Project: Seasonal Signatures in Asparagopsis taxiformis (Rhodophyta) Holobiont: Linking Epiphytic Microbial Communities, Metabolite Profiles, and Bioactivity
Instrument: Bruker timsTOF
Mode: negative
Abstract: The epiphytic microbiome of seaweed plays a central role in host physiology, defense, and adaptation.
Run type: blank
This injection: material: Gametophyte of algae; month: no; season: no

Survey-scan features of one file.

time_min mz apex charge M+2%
12.84 311.893 2.4e3 - -
12.84 221.068 2.2e3 - -
12.84 262.908 1.7e3 - -
12.88 221.155 9.0e3 - -
12.88 261.060 2.3e3 - -
12.90 293.177 5.2e4 1 -
12.90 236.106 1.3e4 - -
12.90 220.147 9.0e3 - -
12.90 315.159 3.9e3 - -
12.90 500.816 2.8e3 - -
12.90 461.115 1.8e3 - -
12.97 556.802 1.6e3 - -
12.99 246.931 1.8e3 - -
13.01 306.898 1.9e3 - -
13.02 381.870 1.6e3 - -
13.04 291.896 3.2e3 - -
13.06 384.877 1.9e3 - -
13.06 450.822 1.7e3 - -
13.08 425.846 1.8e3 - -
13.09 166.958 2.9e3 - -
13.09 470.838 1.7e3 - -
13.09 372.863 1.6e3 - -
13.11 142.996 1.5e3 - -
13.13 364.875 3.2e3 - -
13.16 355.874 2.1e3 - -
13.18 244.875 1.9e3 - -
13.20 209.155 2.5e3 - -
13.25 450.840 2.2e3 - -
13.29 235.122 1.6e4 1 -
13.29 221.155 1.0e4 - -
13.29 292.192 8.7e3 - -
13.31 277.185 1.1e4 1 -
13.31 204.914 5.2e3 - -
13.32 206.155 2.4e3 - -
13.34 401.871 2.1e3 - -
13.36 265.148 4.8e3 - -
13.36 297.154 2.4e3 - -
13.39 291.200 7.9e3 1 -
13.41 184.968 1.8e3 - -
13.46 311.169 5.8e3 - -
13.48 182.989 2.3e3 - -
13.48 384.877 1.6e3 - -
13.50 309.174 2.2e3 - -
13.51 305.216 5.3e3 - -
13.51 246.899 3.1e3 - -
13.51 305.198 2.7e3 - -
13.53 408.268 1.7e3 - -
13.55 365.165 1.9e3 - -
13.57 255.233 2.6e3 - -
13.58 325.185 6.0e3 - -
13.60 329.289 1.4e4 1 -
13.60 389.310 4.4e3 - -
13.63 319.232 1.7e3 - -
13.65 274.182 2.5e3 - -
13.67 407.266 5.7e3 - -
13.69 286.891 2.7e3 - -
13.75 339.201 3.2e3 - -
13.79 199.171 2.0e3 - -
13.80 450.831 1.6e3 - -
13.82 450.837 1.8e3 - -
13.86 310.878 5.1e3 - -
13.86 392.857 2.4e3 - -
13.87 244.906 4.5e3 - -
13.89 368.885 1.5e3 - -
13.91 416.842 6.6e3 - -
13.91 140.978 5.2e3 - -
13.94 122.968 1.2e4 - -
13.94 350.871 6.4e3 - -
13.94 546.825 3.2e3 - -
13.94 375.870 3.0e3 - -
13.94 246.943 2.3e3 - -
13.98 440.861 1.3e4 - -
13.98 824.725 2.9e3 - -
13.98 416.900 2.5e3 - -
13.98 628.771 2.4e3 - -
13.98 482.872 1.5e3 - -
13.99 562.800 2.0e3 - -
14.01 400.869 3.2e4 1 -
14.01 162.960 5.2e3 - -
14.01 355.874 3.0e3 - -
14.01 637.774 1.7e3 - -
14.03 294.904 2.4e4 - -
14.03 311.893 2.4e3 - -
14.03 579.812 2.2e3 - -
14.03 718.761 2.0e3 - -
14.03 559.816 1.9e3 - -
14.03 116.960 1.7e3 - -
14.03 540.816 1.6e3 - -
14.03 409.867 1.5e3 - -
14.04 522.807 3.2e3 - -
14.04 632.794 1.9e3 - -
14.06 334.897 2.9e4 1 5
14.06 312.915 1.1e4 - -
14.06 347.887 7.9e3 1 -
14.06 506.833 7.4e3 - -
14.06 612.798 6.3e3 - -
14.06 458.829 2.8e3 - -
14.06 384.877 2.5e3 - -
14.06 425.846 2.2e3 - -
14.06 620.785 2.0e3 - -
